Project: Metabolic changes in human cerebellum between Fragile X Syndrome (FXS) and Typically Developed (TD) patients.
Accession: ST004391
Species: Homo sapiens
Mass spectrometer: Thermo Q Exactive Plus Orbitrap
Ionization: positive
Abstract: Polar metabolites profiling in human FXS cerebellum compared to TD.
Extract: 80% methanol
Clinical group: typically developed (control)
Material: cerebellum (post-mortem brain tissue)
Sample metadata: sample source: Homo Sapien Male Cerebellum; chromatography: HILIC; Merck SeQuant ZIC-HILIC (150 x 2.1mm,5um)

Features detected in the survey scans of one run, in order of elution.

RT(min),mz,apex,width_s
6.86,95.050,2.2e5,14
6.86,118.065,2.0e5,14
6.86,252.049,1.9e5,42
6.86,293.135,1.8e5,12
6.86,226.045,1.8e5,14
6.86,273.108,1.2e5,17
6.86,428.261,9.5e4,7
6.86,235.028,6.4e4,13
6.86,472.232,6.3e4,12
6.86,209.069,5.6e4,46
6.86,343.234,3.5e4,10
6.88,299.100,2.2e5,10
6.88,320.054,2.1e5,13
6.88,134.081,1.7e5,7
6.88,251.054,1.6e5,42
6.88,121.065,1.2e5,13
6.88,414.271,9.0e4,19
6.88,358.161,8.9e4,19
6.88,322.049,6.6e4,10
6.88,403.218,6.3e4,12
6.88,114.055,6.3e4,14
6.88,441.056,6.3e4,10
6.88,489.361,6.0e4,14
6.88,477.212,5.1e4,9
6.91,341.182,2.2e5,20
6.91,223.108,9.9e4,9
6.91,371.240,9.3e4,22
6.91,215.043,8.2e4,15
6.91,419.075,8.0e4,12
6.91,124.087,7.3e4,7
6.91,258.279,6.5e4,52
6.91,242.019,6.2e4,13
6.91,224.113,5.7e4,19
6.91,156.077,4.7e4,16
6.91,103.055,4.6e4,9
6.91,186.197,3.8e4,9
6.93,243.134,3.4e5,16
6.93,199.069,2.8e5,22
6.93,283.126,2.7e5,16
6.93,290.160,1.9e5,15
6.93,74.098,1.6e5,6
6.93,224.059,1.4e5,13
6.93,300.155,7.8e4,25
6.93,252.095,7.5e4,15
6.93,687.378,5.4e4,12
6.93,364.171,5.1e4,12
6.93,268.069,4.8e4,10
6.93,259.037,4.6e4,13
6.93,219.134,4.5e4,12
6.93,194.103,4.5e4,16
6.93,208.133,4.4e4,13
6.93,103.087,4.3e4,10
6.93,429.201,4.1e4,10
6.93,685.202,3.6e4,13
6.93,398.264,3.6e4,13
6.95,319.114,1.7e5,12
6.95,285.084,1.2e5,23
6.95,239.102,7.5e4,15
6.95,307.065,6.8e4,12
6.95,323.039,5.6e4,10
6.95,84.045,4.8e4,23
6.95,112.018,3.6e4,6
6.95,128.071,3.2e4,54
6.95,107.049,2.9e4,15
6.98,200.103,2.0e5,22
6.98,230.113,1.9e5,23
6.98,153.041,1.1e5,12
6.98,306.159,1.1e5,13
6.98,74.099,6.2e4,10
6.98,561.474,3.5e4,20
6.98,125.107,3.1e4,16
6.98,175.058,2.9e4,6
7.00,134.081,2.8e5,10
7.00,201.087,2.3e5,20
7.00,330.141,7.1e4,12
7.00,130.050,7.0e4,19
7.00,241.118,4.1e4,7
7.00,193.134,4.0e4,15
7.00,219.111,3.8e4,12
7.03,262.129,8.5e4,28
7.03,429.279,5.8e4,65
7.03,235.129,3.4e4,7
7.03,160.901,3.3e4,7
7.03,114.105,3.0e4,10
7.03,200.165,3.0e4,9
7.05,161.092,1.5e5,10
7.05,454.277,9.3e4,16
7.05,266.069,8.6e4,13
7.05,267.155,7.3e4,28
7.05,290.128,5.3e4,13
7.05,87.056,3.0e4,13
7.08,227.642,1.7e5,13
7.08,270.169,1.3e5,20
7.08,138.055,1.2e5,16
7.08,201.123,8.6e4,17
7.08,253.129,8.4e4,16
7.08,190.144,7.2e4,15
7.08,301.151,6.4e4,19
7.08,215.094,5.3e4,63
7.08,167.154,4.9e4,23
7.08,221.051,4.0e4,12
7.08,488.282,4.0e4,15
7.08,155.997,3.3e4,16
7.08,183.149,3.2e4,7
7.08,89.060,2.8e4,15
7.10,212.085,1.0e5,28
7.10,163.113,9.8e4,7
7.10,189.087,8.3e4,20
7.10,74.095,6.4e4,28
7.10,200.013,5.4e4,31
7.10,286.238,5.1e4,58
7.10,175.131,5.0e4,51
7.10,241.180,3.9e4,23
7.10,98.072,3.3e4,19
7.10,237.164,3.1e4,14
7.10,205.090,2.8e4,6
7.12,284.135,3.2e5,19
7.12,159.077,7.0e4,33
7.12,357.213,5.1e4,15
7.12,333.192,4.5e4,17
7.12,148.043,4.5e4,31
7.12,232.169,4.4e4,16
7.12,230.175,3.2e4,15
7.12,309.041,3.1e4,19
7.15,304.198,2.0e5,13
7.15,162.091,1.5e5,10
7.15,199.015,1.4e5,128
7.15,199.132,8.7e4,14
7.15,128.954,7.5e4,26
7.15,278.153,7.1e4,13
7.15,183.161,6.0e4,57
7.15,143.082,5.3e4,29
7.15,164.092,3.6e4,44
7.15,110.060,3.4e4,44
7.17,286.080,1.3e5,23
7.17,117.960,1.2e5,60
7.17,103.039,9.6e4,13
7.17,365.174,8.8e4,16
7.17,99.092,6.0e4,61
7.17,113.060,5.5e4,45
7.17,167.107,5.4e4,26
7.17,164.057,5.1e4,35
7.17,260.124,4.2e4,12
7.17,181.014,4.2e4,25
7.17,186.160,4.2e4,52
7.17,162.907,3.3e4,28
7.17,79.042,2.9e4,20
7.20,229.079,1.3e5,14
7.20,444.282,1.2e5,16
7.20,384.179,1.0e5,15
7.20,231.097,9.8e4,19
7.20,281.080,5.9e4,15
7.20,316.212,5.1e4,54
7.20,361.198,5.1e4,13
7.20,147.055,4.7e4,41
7.20,107.071,4.7e4,60
7.20,103.087,4.2e4,16
7.20,124.040,4.0e4,26
7.20,234.650,3.8e4,16
7.20,132.981,3.6e4,57
7.20,240.107,3.5e4,9
7.20,200.128,3.1e4,36
7.20,140.082,2.8e4,12
7.22,115.964,2.8e5,51
7.22,101.108,1.4e5,73
7.22,116.107,1.1e5,60
7.22,407.111,1.0e5,10
7.22,164.067,9.8e4,79
7.22,160.984,8.8e4,62
7.22,144.066,6.6e4,23
7.22,195.074,5.7e4,13
7.22,304.150,5.7e4,25
7.22,193.134,4.8e4,41
7.22,94.066,4.1e4,39
7.22,171.109,4.1e4,22
7.22,130.106,3.8e4,42
7.22,158.118,3.4e4,34
7.22,266.013,3.2e4,17
7.22,244.190,3.2e4,28
7.24,270.106,2.0e5,19
7.24,175.108,1.5e5,12
7.24,176.128,6.3e4,15
7.24,149.027,4.7e4,9
7.24,112.018,4.3e4,44
7.24,205.086,4.0e4,58
7.24,112.076,3.9e4,55
7.24,149.060,3.9e4,22
7.24,170.117,3.8e4,29
7.24,123.079,3.3e4,28
7.27,144.102,1.5e5,13
7.27,265.091,8.4e4,9
7.27,266.111,8.2e4,15
7.27,188.035,4.3e4,7
7.27,156.138,4.0e4,39
7.27,156.102,4.0e4,31
7.27,287.135,3.3e4,10
7.29,318.177,1.6e5,15
7.29,455.217,8.0e4,16
7.29,275.184,5.7e4,16
7.29,186.112,4.7e4,61
